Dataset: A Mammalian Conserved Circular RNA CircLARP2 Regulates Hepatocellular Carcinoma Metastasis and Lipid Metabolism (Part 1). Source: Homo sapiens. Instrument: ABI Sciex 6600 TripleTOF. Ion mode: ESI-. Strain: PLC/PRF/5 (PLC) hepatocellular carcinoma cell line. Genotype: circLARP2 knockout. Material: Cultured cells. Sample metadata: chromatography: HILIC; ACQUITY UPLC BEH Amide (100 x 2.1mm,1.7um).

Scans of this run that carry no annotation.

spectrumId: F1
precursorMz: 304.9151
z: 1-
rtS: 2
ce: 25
peakList:
  174.9559: 100
  146.9607: 16
  304.9148: 4
  276.9187: 1
  248.9249: 1

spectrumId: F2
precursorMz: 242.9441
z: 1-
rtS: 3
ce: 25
peakList:
  174.9559: 100
  146.9607: 25
  148.9564: 2

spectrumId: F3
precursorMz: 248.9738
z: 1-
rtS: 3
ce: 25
peakList:
  112.9849: 100
  248.9739: 94
  180.9122: 25
  180.9239: 10
  180.9732: 3
  198.9237: 2
  136.9312: 2
  220.9124: 1

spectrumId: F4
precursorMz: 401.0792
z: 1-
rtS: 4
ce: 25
peakList:
  331.1106: 100
  357.0895: 61
  313.1005: 51
  112.9849: 41
  248.9060: 20
  264.9367: 17
  264.8756: 16
  174.9557: 13
  180.9745: 8

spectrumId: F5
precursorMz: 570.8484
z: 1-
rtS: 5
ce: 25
peakList:
  304.9149: 100
  434.8750: 32
  174.9561: 32
  112.9849: 8
  366.8955: 6
  562.9014: 5
  456.9568: 5
  284.1502: 4
  408.2614: 4
  226.8903: 4

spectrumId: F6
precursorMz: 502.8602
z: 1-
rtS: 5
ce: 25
peakList:
  304.9152: 100
  174.9559: 47
  434.8728: 13
  213.9080: 8
  213.9299: 8
  366.8970: 6
  366.9790: 5
  203.8391: 5
  210.0577: 5
  277.2913: 4

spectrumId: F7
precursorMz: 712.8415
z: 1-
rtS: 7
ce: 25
peakList:
  304.9151: 100
  372.9023: 21
  174.9556: 20
  112.9850: 17
  213.9641: 17
  508.8196: 10
  595.4404: 8
  352.2036: 7
  440.8327: 7
  213.9860: 7

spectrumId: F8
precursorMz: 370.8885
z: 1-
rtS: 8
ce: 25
peakList:
  166.9233: 100
  174.9555: 50
  234.9134: 34
  216.0067: 22
  302.9395: 17
  186.9875: 14
  258.8920: 13
  314.8873: 12
  294.1055: 12
  76.0621: 11

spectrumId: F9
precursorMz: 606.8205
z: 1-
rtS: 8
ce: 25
peakList:
  214.0230: 100
  278.9168: 100
  112.9852: 51
  408.8730: 45
  174.9572: 40
  491.3472: 38
  353.4274: 37
  402.8485: 32
  165.9093: 32
  604.3376: 31
  301.9030: 30
  338.0997: 30
  184.0956: 30
  190.9176: 29

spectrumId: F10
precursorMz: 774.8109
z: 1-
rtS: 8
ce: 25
peakList:
  434.8767: 100
  304.9155: 88
  112.9849: 52
  174.9556: 29
  344.6994: 27
  226.7831: 24
  129.1730: 23

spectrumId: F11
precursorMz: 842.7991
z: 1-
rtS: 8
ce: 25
peakList:
  434.8727: 100
  304.9152: 91
  112.9847: 69
  814.9886: 31
  400.2772: 28

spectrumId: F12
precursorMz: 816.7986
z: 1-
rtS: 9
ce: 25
peakList:
  408.8746: 100
  112.9853: 82
  476.8644: 75
  323.1468: 55
  257.2536: 43
  748.3433: 43
  170.8811: 42
  122.9466: 37
  289.9983: 36
